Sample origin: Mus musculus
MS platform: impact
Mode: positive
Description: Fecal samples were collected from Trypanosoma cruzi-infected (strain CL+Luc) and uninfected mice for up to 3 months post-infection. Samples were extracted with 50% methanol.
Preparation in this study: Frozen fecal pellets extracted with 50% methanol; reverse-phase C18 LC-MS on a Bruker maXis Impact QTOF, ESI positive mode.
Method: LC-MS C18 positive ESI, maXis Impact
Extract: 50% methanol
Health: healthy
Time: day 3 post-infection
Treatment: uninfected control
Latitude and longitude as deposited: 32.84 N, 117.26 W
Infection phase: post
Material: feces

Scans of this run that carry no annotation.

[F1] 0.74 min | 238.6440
193.1384 ... 15
162.0585 ... 45
150.0599 ... 90
147.1174 ... 18
146.0648 ... 33
136.0796 ... 100
130.0921 ... 30
129.1074 ... 18
123.0482 ... 31
119.0544 ... 27
91.0592 ... 15
86.1008 ... 22
84.0860 ... 51
84.0507 ... 19

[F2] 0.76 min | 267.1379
267.1346 ... 19
221.1685 ... 16
198.0187 ... 32
162.0596 ... 14
153.0450 ... 13
152.0603 ... 65
150.0593 ... 26
137.1110 ... 27
137.0500 ... 34
136.0659 ... 100
130.0900 ... 18
120.0850 ... 18
110.0749 ... 19
84.0858 ... 41

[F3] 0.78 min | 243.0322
241.1583 ... 18
236.0276 ... 10
226.0415 ... 11
208.0322 ... 23
200.0065 ... 9
190.0211 ... 10
172.0112 ... 11
163.0623 ... 9
162.0585 ... 100
134.0639 ... 30
120.0861 ... 9
116.0538 ... 12
110.0749 ... 11
84.0850 ... 13

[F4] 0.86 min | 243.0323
238.0072 ... 9
236.0255 ... 13
226.0428 ... 16
218.0153 ... 9
208.0319 ... 27
200.0054 ... 7
199.0429 ... 7
190.0210 ... 22
172.0107 ... 10
163.0621 ... 10
162.0586 ... 100
144.0491 ... 11
134.0641 ... 26
116.0540 ... 9

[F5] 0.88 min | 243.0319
238.0037 ... 7
236.0276 ... 11
226.0423 ... 13
218.0155 ... 7
208.0321 ... 20
200.0048 ... 7
190.0211 ... 17
172.0111 ... 10
163.0611 ... 7
162.0587 ... 100
144.0488 ... 8
134.0633 ... 25
120.0854 ... 8
116.0543 ... 6

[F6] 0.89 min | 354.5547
256.0156 ... 13
254.0371 ... 15
238.0060 ... 34
219.9964 ... 13
208.0469 ... 43
199.0438 ... 30
185.0452 ... 11
166.0894 ... 16
163.0604 ... 14
162.0590 ... 100
136.0782 ... 12
134.0640 ... 11
120.0851 ... 24
110.0752 ... 11

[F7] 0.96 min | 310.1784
256.0159 ... 35
238.0056 ... 89
219.9944 ... 79
213.1268 ... 100
201.9849 ... 15
166.0903 ... 18
146.0647 ... 26
136.0790 ... 24
126.0592 ... 14
120.0848 ... 30
116.0760 ... 15
98.0644 ... 13
84.0495 ... 13
70.0710 ... 24

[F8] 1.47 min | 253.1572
236.9574 ... 6
235.9539 ... 6
234.9530 ... 100
228.0232 ... 13
216.9431 ... 34
213.9249 ... 7
210.0181 ... 11
200.0316 ... 9
198.9319 ... 10
174.0535 ... 7
147.1151 ... 6
138.0529 ... 6
137.0496 ... 37
107.0537 ... 14

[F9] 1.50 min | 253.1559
236.9524 ... 9
234.9543 ... 100
228.0282 ... 22
216.9449 ... 21
210.0179 ... 15
203.9395 ... 8
200.0332 ... 9
198.9333 ... 21
182.0219 ... 6
172.0400 ... 7
146.0643 ... 6
137.0505 ... 45
107.0562 ... 8
70.0712 ... 8

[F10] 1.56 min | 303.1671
281.9153 ... 11
263.9075 ... 38
245.8933 ... 10
223.0596 ... 21
221.0626 ... 47
219.0438 ... 14
204.0337 ... 14
186.0930 ... 100
185.0852 ... 51
132.1087 ... 9
130.0900 ... 15
108.0725 ... 12
107.0638 ... 12
86.1012 ... 17

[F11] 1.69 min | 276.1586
252.9651 ... 18
236.9518 ... 6
234.9548 ... 100
216.9444 ... 23
213.9274 ... 10
198.9319 ... 13
170.9679 ... 6
143.1218 ... 8
132.1076 ... 26
130.0911 ... 6
120.0858 ... 7
117.0686 ... 12
110.0769 ... 7
86.1039 ... 10

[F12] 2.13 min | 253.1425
236.9529 ... 5
234.9544 ... 100
216.9450 ... 25
198.9333 ... 10
175.1259 ... 5
169.9367 ... 3
148.1168 ... 11
147.1171 ... 5
134.0979 ... 5
130.0914 ... 4
129.1072 ... 5
120.0864 ... 22
84.0862 ... 8
70.0718 ... 4

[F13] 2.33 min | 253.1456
244.1678 ... 9
234.9544 ... 100
216.9426 ... 19
198.9345 ... 17
148.1160 ... 18
147.1145 ... 9
137.0629 ... 14
136.0802 ... 11
130.0915 ... 14
130.0694 ... 10
120.0857 ... 88
103.0602 ... 18
84.0850 ... 15
70.0718 ... 13

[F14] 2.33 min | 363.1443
305.1013 ... 16
304.0953 ... 100
278.1150 ... 41
261.1075 ... 8
260.1068 ... 29
206.1054 ... 7
188.0752 ... 8
147.1171 ... 9
136.0806 ... 23
129.1066 ... 7
113.0753 ... 7
110.0772 ... 18
86.1003 ... 11
86.0408 ... 16

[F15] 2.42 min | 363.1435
305.0977 ... 13
304.0955 ... 100
279.1172 ... 5
278.1172 ... 42
261.1075 ... 8
260.1056 ... 33
233.0943 ... 5
232.1098 ... 8
167.1099 ... 6
148.0443 ... 5
136.0811 ... 9
130.0903 ... 5
110.0743 ... 10
86.0399 ... 7

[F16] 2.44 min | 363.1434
305.0959 ... 17
304.0946 ... 100
279.1166 ... 6
278.1163 ... 40
276.0937 ... 4
261.1033 ... 4
260.1046 ... 30
232.1135 ... 5
176.0740 ... 4
144.0865 ... 4
129.1061 ... 5
110.0750 ... 7
86.1006 ... 6
86.0400 ... 15

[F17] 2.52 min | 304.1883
185.1677 ... 13
146.0849 ... 29
145.1009 ... 68
132.1055 ... 31
130.0894 ... 13
129.1076 ... 14
123.1209 ... 24
110.0747 ... 25
102.0954 ... 60
100.0803 ... 100
86.1005 ... 41
84.0862 ... 19
74.0652 ... 14
72.0864 ... 15

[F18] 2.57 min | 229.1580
149.0623 ... 4
147.1180 ... 3
130.0909 ... 3
129.1058 ... 2
123.0477 ... 3
120.0854 ... 3
117.0779 ... 5
116.0750 ... 100
110.0753 ... 4
86.1013 ... 56
84.0863 ... 9
72.0868 ... 36
70.0711 ... 29
69.0758 ... 7

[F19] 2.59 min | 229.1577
149.0608 ... 3
132.1041 ... 4
130.0920 ... 3
129.1062 ... 2
123.0491 ... 3
120.0847 ... 3
117.0766 ... 3
116.0748 ... 100
110.0753 ... 3
87.1052 ... 4
86.1017 ... 59
84.0870 ... 4
72.0864 ... 45
70.0711 ... 31

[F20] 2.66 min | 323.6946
248.1637 ... 91
213.1260 ... 28
199.1106 ... 32
187.1477 ... 38
171.1173 ... 48
147.1165 ... 78
137.0642 ... 35
130.0904 ... 61
129.1067 ... 81
116.0748 ... 100
110.0755 ... 36
86.1020 ... 65
84.0851 ... 54
70.0710 ... 50

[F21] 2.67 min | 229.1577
210.0752 ... 2
130.0894 ... 5
123.0476 ... 2
120.0852 ... 3
117.0797 ... 4
116.0752 ... 100
110.0748 ... 5
107.0525 ... 2
87.1040 ... 3
86.1014 ... 43
84.0861 ... 6
72.0858 ... 9
70.0717 ... 43

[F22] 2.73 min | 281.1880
281.1897 ... 10
264.1626 ... 6
238.1574 ... 7
225.0790 ... 5
193.1367 ... 16
181.0528 ... 4
179.0737 ... 5
175.1265 ... 11
138.0665 ... 12
137.0637 ... 100
136.0806 ... 6
110.0749 ... 4
86.1018 ... 21
84.0856 ... 5

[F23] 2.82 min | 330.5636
300.0414 ... 5
282.0315 ... 34
264.0210 ... 19
256.0521 ... 11
254.0364 ... 6
246.0106 ... 8
238.0416 ... 12
228.0574 ... 5
220.0312 ... 9
210.0470 ... 7
202.0209 ... 9
190.0528 ... 5
163.0622 ... 10
162.0589 ... 100

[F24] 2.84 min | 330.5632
282.0308 ... 36
264.0209 ... 20
256.0521 ... 11
254.0360 ... 5
246.0098 ... 9
238.0414 ... 13
220.0314 ... 9
210.0471 ... 8
202.0210 ... 9
192.0371 ... 5
190.0535 ... 6
163.0621 ... 9
162.0586 ... 100
144.0483 ... 5

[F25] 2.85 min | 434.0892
300.0417 ... 5
283.0349 ... 4
282.0312 ... 29
264.0207 ... 15
256.0516 ... 3
246.0112 ... 8
238.0415 ... 3
231.0491 ... 6
230.0456 ... 100
217.1216 ... 3
208.0635 ... 14
190.0535 ... 11
163.0620 ... 7
162.0588 ... 64

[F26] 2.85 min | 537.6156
472.0747 ... 5
471.0726 ... 17
454.0656 ... 17
453.0628 ... 62
300.0415 ... 7
283.0351 ... 6
282.0311 ... 45
264.0208 ... 23
246.0102 ... 9
209.0664 ... 6
208.0633 ... 48
190.0530 ... 31
163.0620 ... 10
162.0587 ... 100

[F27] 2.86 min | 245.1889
238.0411 ... 22
236.0269 ... 11
228.0576 ... 11
220.0316 ... 18
218.0149 ... 7
210.0461 ... 23
202.0215 ... 14
192.0365 ... 13
162.0588 ... 100
144.0477 ... 19
134.0646 ... 11
116.0532 ... 8
86.1019 ... 26
84.0860 ... 8

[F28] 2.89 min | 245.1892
238.0409 ... 19
236.0274 ... 9
228.0591 ... 12
220.0309 ... 18
210.0475 ... 21
202.0203 ... 13
192.0362 ... 11
174.0263 ... 9
162.0588 ... 100
155.1223 ... 10
144.0494 ... 14
102.0966 ... 9
86.1014 ... 27
84.0859 ... 13

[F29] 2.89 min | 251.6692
249.1631 ... 29
215.1414 ... 36
197.1318 ... 26
175.1235 ... 19
162.0598 ... 35
147.1162 ... 32
130.0907 ... 74
130.0697 ... 18
129.1070 ... 20
120.0860 ... 17
110.0744 ... 24
86.1017 ... 100
84.0858 ... 73
84.0499 ... 46

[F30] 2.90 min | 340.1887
340.1920 ... 16
282.0328 ... 23
235.1313 ... 24
234.1248 ... 15
209.1311 ... 17
162.0582 ... 39
147.0595 ... 100
136.0786 ... 25
129.1065 ... 17
121.0800 ... 23
120.0852 ... 20
110.0745 ... 45
86.1015 ... 26
70.0709 ... 20

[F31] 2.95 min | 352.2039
261.1585 ... 24
201.1257 ... 70
187.1466 ... 42
182.0849 ... 28
165.0576 ... 31
156.1060 ... 43
147.1170 ... 25
143.1220 ... 45
136.0801 ... 44
130.0905 ... 31
129.1064 ... 42
110.0763 ... 41
86.1013 ... 100
84.0859 ... 24

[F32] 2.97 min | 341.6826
324.1331 ... 13
253.0937 ... 7
252.1110 ... 7
221.1070 ... 10
167.0747 ... 15
162.0588 ... 22
147.0592 ... 8
136.0811 ... 8
130.0900 ... 7
116.0744 ... 7
111.0774 ... 8
110.0757 ... 100
86.1018 ... 24
84.0863 ... 10

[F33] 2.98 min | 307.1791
307.1793 ... 25
264.2103 ... 32
221.1687 ... 23
203.0364 ... 20
175.1221 ... 30
170.0997 ... 90
137.0641 ... 58
128.0740 ... 19
120.0849 ... 20
112.0915 ... 100
110.0751 ... 34
86.1020 ... 25
84.0856 ... 28
70.0709 ... 90

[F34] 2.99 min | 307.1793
307.1794 ... 21
264.2124 ... 13
188.0736 ... 8
175.1241 ... 9
170.0996 ... 51
156.0836 ... 11
146.0644 ... 8
137.0636 ... 36
130.0702 ... 14
128.0744 ... 17
112.0913 ... 92
110.0757 ... 15
86.1015 ... 10
70.0707 ... 100

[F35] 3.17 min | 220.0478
204.0367 ... 8
202.0207 ... 31
192.0361 ... 5
186.0250 ... 7
184.0110 ... 11
147.0682 ... 7
146.0636 ... 100
145.0557 ... 9
132.0473 ... 10
130.0696 ... 6
129.0525 ... 6
128.0531 ... 31
118.0689 ... 11
107.0540 ... 8

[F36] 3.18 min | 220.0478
202.0220 ... 34
186.0252 ... 7
184.0106 ... 17
160.0806 ... 7
147.0653 ... 11
146.0643 ... 100
132.0493 ... 19
130.0692 ... 8
129.0543 ... 10
128.0541 ... 52
118.0703 ... 8
117.0641 ... 9
110.0770 ... 8
84.0865 ... 7

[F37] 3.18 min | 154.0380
146.0632 ... 33
133.0509 ... 9
132.0462 ... 34
130.0686 ... 27
129.0614 ... 100
128.0533 ... 66
104.0520 ... 10

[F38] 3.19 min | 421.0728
284.0461 ... 14
267.0383 ... 13
266.0372 ... 100
263.1435 ... 13
248.0262 ... 56
240.0586 ... 15
238.0408 ... 13
230.0172 ... 25
222.0461 ... 12
186.0259 ... 12
146.0641 ... 17
136.0802 ... 23
110.0755 ... 13
86.1022 ... 18

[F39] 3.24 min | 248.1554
226.0968 ... 14
225.0943 ... 100
210.0704 ... 16
182.0763 ... 7
155.1219 ... 62
131.0536 ... 11
120.0612 ... 9
119.0535 ... 7
113.0752 ... 13
112.1167 ... 24
107.0534 ... 13
103.0591 ... 7
91.0594 ... 9
84.0857 ... 14

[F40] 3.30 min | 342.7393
244.1703 ... 48
199.1834 ... 32
187.1483 ... 57
147.1156 ... 28
142.1268 ... 12
136.0800 ... 13
130.0911 ... 15
129.1063 ... 14
120.0845 ... 11
116.0753 ... 19
110.0747 ... 13
86.1019 ... 100
84.0865 ... 14
70.0703 ... 17

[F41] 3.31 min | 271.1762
206.1218 ... 12
191.0735 ... 43
165.0944 ... 21
163.0793 ... 19
155.1221 ... 60
151.0767 ... 9
150.0714 ... 47
135.0477 ... 17
133.0679 ... 8
121.0690 ... 8
113.0753 ... 9
112.1165 ... 41
107.0537 ... 100
84.0861 ... 17

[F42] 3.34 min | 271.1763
206.1211 ... 13
191.0739 ... 42
165.0949 ... 22
163.0787 ... 21
155.1215 ... 50
151.0774 ... 9
150.0714 ... 51
135.0479 ... 18
129.1429 ... 10
121.0691 ... 13
113.0752 ... 12
112.1165 ... 40
107.0536 ... 100
84.0858 ... 17

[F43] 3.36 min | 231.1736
223.0287 ... 4
214.1470 ... 3
155.1227 ... 3
132.1065 ... 10
121.0723 ... 6
119.0894 ... 3
107.0885 ... 3
105.0474 ... 3
93.0760 ... 3
86.1014 ... 25
73.0903 ... 7
72.0860 ... 100

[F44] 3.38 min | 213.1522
195.0962 ... 6
149.1371 ... 7
136.1239 ... 6
135.1212 ... 100
133.1055 ... 13
107.0899 ... 18
105.0739 ... 4
105.0499 ... 6
97.0695 ... 5
95.0545 ... 4
93.0746 ... 26
91.0584 ... 5
83.0538 ... 5
79.0598 ... 17

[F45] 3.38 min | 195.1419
147.0680 ... 4
136.1247 ... 8
135.1208 ... 100
135.0489 ... 6
133.1057 ... 11
107.0906 ... 19
107.0529 ... 6
105.0739 ... 6
105.0490 ... 15
93.0748 ... 23
91.0598 ... 10
81.0753 ... 6
79.0600 ... 17
77.0433 ... 4

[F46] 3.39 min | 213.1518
195.0946 ... 5
149.1362 ... 8
136.1249 ... 9
135.1214 ... 100
133.1054 ... 13
107.0903 ... 20
105.0747 ... 5
105.0493 ... 8
97.0691 ... 5
93.0750 ... 39
91.0589 ... 10
83.0547 ... 4
81.0753 ... 5
79.0600 ... 17

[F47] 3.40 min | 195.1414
147.0664 ... 8
136.1243 ... 11
135.1205 ... 100
135.0477 ... 10
133.1058 ... 16
107.0902 ... 23
107.0548 ... 6
105.0749 ... 17
105.0499 ... 14
95.0519 ... 5
93.0753 ... 27
91.0595 ... 15
81.0746 ... 7
79.0597 ... 14

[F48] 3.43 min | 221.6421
206.1210 ... 20
163.0620 ... 4
162.0588 ... 36
149.0633 ... 3
148.0434 ... 3
144.0481 ... 7
134.0641 ... 5
121.0687 ... 4
116.0538 ... 4
108.0567 ... 7
107.0536 ... 100
105.0494 ... 3
100.0805 ... 3
72.0861 ... 3

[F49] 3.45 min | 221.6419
206.1202 ... 17
163.0622 ... 9
162.0586 ... 100
148.0436 ... 7
144.0482 ... 20
134.0640 ... 13
121.0681 ... 4
116.0536 ... 9
108.0572 ... 6
107.0534 ... 85
105.0486 ... 3
100.0800 ... 2
72.0872 ... 3

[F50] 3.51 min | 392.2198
319.1754 ... 23
200.1512 ... 15
199.1477 ... 100
171.1530 ... 40
166.0900 ... 9
155.1212 ... 18
142.1269 ... 6
136.0797 ... 7
120.0845 ... 21
110.0753 ... 7
98.1011 ... 74
88.0804 ... 12
86.1012 ... 30
86.0653 ... 7

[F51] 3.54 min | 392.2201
320.1793 ... 18
319.1760 ... 100
235.1160 ... 14
200.1470 ... 10
199.1468 ... 68
183.1158 ... 10
177.0588 ... 11
171.1528 ... 25
166.0885 ... 16
155.1226 ... 17
136.0802 ... 23
120.0857 ... 32
98.1012 ... 59
86.1020 ... 43

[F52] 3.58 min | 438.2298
425.2452 ... 10
294.2199 ... 33
292.2043 ... 10
277.1941 ... 33
276.2096 ... 9
274.1951 ... 7
220.1362 ... 10
206.1211 ... 100
205.1368 ... 12
204.1059 ... 35
147.0481 ... 75
132.0695 ... 16
119.0529 ... 8
107.0536 ... 10

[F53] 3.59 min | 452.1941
452.1931 ... 74
299.1855 ... 46
273.1684 ... 14
260.0594 ... 14
240.1805 ... 15
239.1789 ... 100
220.1353 ... 13
200.1419 ... 13
187.1112 ... 17
159.1171 ... 44
126.0957 ... 32
120.0855 ... 26
86.1018 ... 21
72.0869 ... 12

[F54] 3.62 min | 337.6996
302.1797 ... 6
274.1209 ... 6
195.0905 ... 7
177.1059 ... 15
161.1122 ... 5
159.0947 ... 5
143.0485 ... 6
132.0861 ... 6
130.0708 ... 6
121.0896 ... 12
120.0853 ... 100
110.0751 ... 7
86.1017 ... 11
84.0858 ... 6

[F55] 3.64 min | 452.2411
260.1712 ... 4
259.1679 ... 20
241.1586 ... 7
239.1773 ... 4
213.1630 ... 5
187.1478 ... 8
169.1371 ... 3
166.0897 ... 4
156.0701 ... 11
147.0881 ... 9
146.0853 ... 100
120.0852 ... 7
100.0805 ... 36
86.1015 ... 11

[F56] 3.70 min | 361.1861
361.1855 ... 71
290.1695 ... 13
289.1648 ... 100
175.1249 ... 4
149.0641 ... 4
147.0845 ... 4
137.0628 ... 4
136.0799 ... 5
131.0883 ... 4
120.0855 ... 8
110.0746 ... 6
87.1046 ... 4
86.1015 ... 14
70.0714 ... 4

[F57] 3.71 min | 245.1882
173.0379 ... 11
163.1525 ... 19
145.1047 ... 16
131.0904 ... 9
121.1055 ... 16
120.0900 ... 8
115.0586 ... 8
110.0757 ... 10
109.1066 ... 11
107.0911 ... 32
105.0748 ... 14
105.0483 ... 8
93.0728 ... 10
86.1013 ... 100

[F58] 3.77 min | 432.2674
378.1693 ... 18
328.1872 ... 13
279.1010 ... 49
273.1257 ... 35
260.2010 ... 17
251.1049 ... 15
249.1633 ... 16
215.1058 ... 24
187.1117 ... 36
159.0959 ... 32
147.1170 ... 27
136.0797 ... 100
130.0677 ... 13
86.1011 ... 43

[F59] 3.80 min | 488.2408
488.2411 ... 24
295.1674 ... 13
199.1491 ... 4
170.1208 ... 9
167.0572 ... 10
166.0537 ... 100
159.0966 ... 5
145.0649 ... 5
138.0593 ... 22
126.0592 ... 10
122.0641 ... 13
120.0853 ... 9
108.0490 ... 8
86.1018 ... 6

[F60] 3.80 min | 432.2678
279.1005 ... 35
273.1249 ... 29
263.1403 ... 20
228.0662 ... 100
215.1067 ... 30
187.1106 ... 28
159.0961 ... 38
147.1181 ... 27
143.1228 ... 18
136.0791 ... 61
130.0705 ... 19
120.0833 ... 25
110.0769 ... 22
86.1007 ... 53
